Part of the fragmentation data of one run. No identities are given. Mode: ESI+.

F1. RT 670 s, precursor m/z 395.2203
strong (>30%): 98.957 116.969 141.020 142.997 145.016 157.014 158.995 160.983 167.031 170.994 173.010 174.990 176.984 181.054 184.985 185.013 189.004 199.001 199.028 213.045 313.162 315.162

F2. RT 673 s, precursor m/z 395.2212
strong (>30%): 116.981 145.012 158.996 170.995 173.008 174.989 184.985 189.003
medium (5-30%): 132.991 153.022 156.979 167.037 169.018 169.052 185.012 186.006 190.995 195.062 201.032 213.038 313.165 315.158

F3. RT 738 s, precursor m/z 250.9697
strong (>30%): 115.959
medium (5-30%): 97.991 113.959 117.864 117.998 133.009 133.970 141.962 156.887 163.927 167.911 173.893 177.955 181.897 185.926 187.918 188.966 190.934 191.018 193.980 208.950 225.921

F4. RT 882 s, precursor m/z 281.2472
strong (>30%): 149.023
medium (5-30%): 93.068 97.067 105.068 116.985 120.056 121.028 121.103 125.098 135.113 145.091 149.129 153.014 155.145 159.117 165.143 177.163 195.169 202.105 230.047 254.135 255.141

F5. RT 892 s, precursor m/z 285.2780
strong (>30%): 95.088 107.091 115.057 116.056 131.085 135.044 145.100 152.103 157.100 158.106 159.081 160.124 163.111 169.101 171.113 175.146 185.110 185.130 197.130 201.056 201.122 219.181

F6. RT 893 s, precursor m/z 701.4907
strong (>30%): 327.223 328.232 373.231
medium (5-30%): 47.010 70.057 184.072 188.876 209.062 221.151 284.825 293.223 329.220 330.174 372.161 374.231 375.244 377.296 399.186 441.954 552.975 635.387 680.545

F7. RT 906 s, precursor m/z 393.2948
strong (>30%): 149.023
medium (5-30%): 79.064 107.972 116.982 118.969 126.133 131.001 142.002 150.026 156.968 174.988 181.044 182.052 199.025 206.121 209.083 213.042 227.258 284.078 313.166 331.190 391.257

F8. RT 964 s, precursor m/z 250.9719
strong (>30%): 115.959 133.969
medium (5-30%): 97.991 103.055 107.049 117.073 128.031 139.881 145.110 154.984 156.886 170.958 174.896 185.929 188.966 208.941 212.056 213.047 213.901 216.107 240.915 243.878

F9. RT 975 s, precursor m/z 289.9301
strong (>30%): 115.959
medium (5-30%): 83.884 94.990 113.962 123.840 133.969 134.057 134.965 152.953 157.896 163.117 165.090 169.029 174.901 178.906 184.012 190.869 202.901 203.014 218.896 227.948 237.905

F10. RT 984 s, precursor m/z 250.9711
strong (>30%): 115.960 133.970
medium (5-30%): 85.007 97.997 99.988 116.960 118.000 127.867 129.939 132.052 136.909 145.060 149.958 154.977 167.922 177.914 184.927 185.920 186.892 186.930 203.940 238.966

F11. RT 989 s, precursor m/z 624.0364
strong (>30%): 622.028
medium (5-30%): 475.990 477.987 540.004 558.019
weak (<5%): 122.997 168.009 246.925 247.933 328.367 333.951 351.959 353.010 393.966 413.977 416.954 435.977 457.977 510.202 562.292 596.304 622.186

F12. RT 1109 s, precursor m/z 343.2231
strong (>30%): 343.223
medium (5-30%): 99.961 105.030 105.068 128.958 133.094 135.078 136.127 184.018 184.884 200.867 203.995 211.149 229.150 252.125 285.282 296.308 298.324 307.150 308.143 341.215 341.297

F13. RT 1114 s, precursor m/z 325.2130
strong (>30%): 325.217
medium (5-30%): 83.043 107.089 109.064 109.104 133.085 147.080 159.117 171.001 176.989 187.161 188.084 202.779 206.187 210.886 219.031 222.036 227.177 261.891 263.894 280.132 323.204

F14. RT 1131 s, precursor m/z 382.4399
strong (>30%): 382.441
medium (5-30%): 214.250 324.330
weak (<5%): 81.009 122.024 146.837 173.007 175.992 182.004 188.939 201.163 213.019 213.234 215.260 240.003 240.949 250.169 270.319 293.080 303.246 324.309 325.234

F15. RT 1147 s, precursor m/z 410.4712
strong (>30%): 410.474
medium (5-30%): 105.076 109.102 132.993 134.098 139.158 140.074 182.057 189.026 204.043 214.256 215.252 217.152 222.934 242.287 290.093 301.147 313.188 329.983 334.952 407.357 408.365

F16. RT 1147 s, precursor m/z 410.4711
strong (>30%): 410.472
medium (5-30%): 101.075 107.048 116.063 118.978 152.008 184.177 184.887 214.247 242.286 243.284 246.979 271.169 278.276 287.280 301.138 325.220 350.223 353.273 378.025 382.179 382.397

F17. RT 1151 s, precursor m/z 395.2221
strong (>30%): 156.982 158.994 160.992 170.996 173.010 174.990 177.005 184.986 185.009 189.006 203.021 313.168
medium (5-30%): 153.018 155.038 167.037 176.986 186.981 187.007 198.999 245.073 331.179 349.190

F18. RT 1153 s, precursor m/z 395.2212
strong (>30%): 116.972 131.001 145.017 156.981 158.996 167.038 170.994 173.010 174.989 176.985 177.003 184.986 185.012 187.026 189.006 191.003 195.068 199.002 199.022 313.164 331.176 349.182

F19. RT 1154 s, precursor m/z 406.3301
strong (>30%): 360.321
medium (5-30%): 133.067 150.090 164.104 173.001 177.156 212.996 240.080 246.866 250.179 250.226 251.183 268.098 278.724 310.125 315.331 319.802 325.174 327.220 336.264 361.316 406.332

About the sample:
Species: Homo sapiens
Mass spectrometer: maXis
Study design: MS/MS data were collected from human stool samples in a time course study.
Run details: method: maXis instrument, MS/MS; material: stool
Study: Human Stool Study from Human Stool
Tags: Human, Time Course, Stool
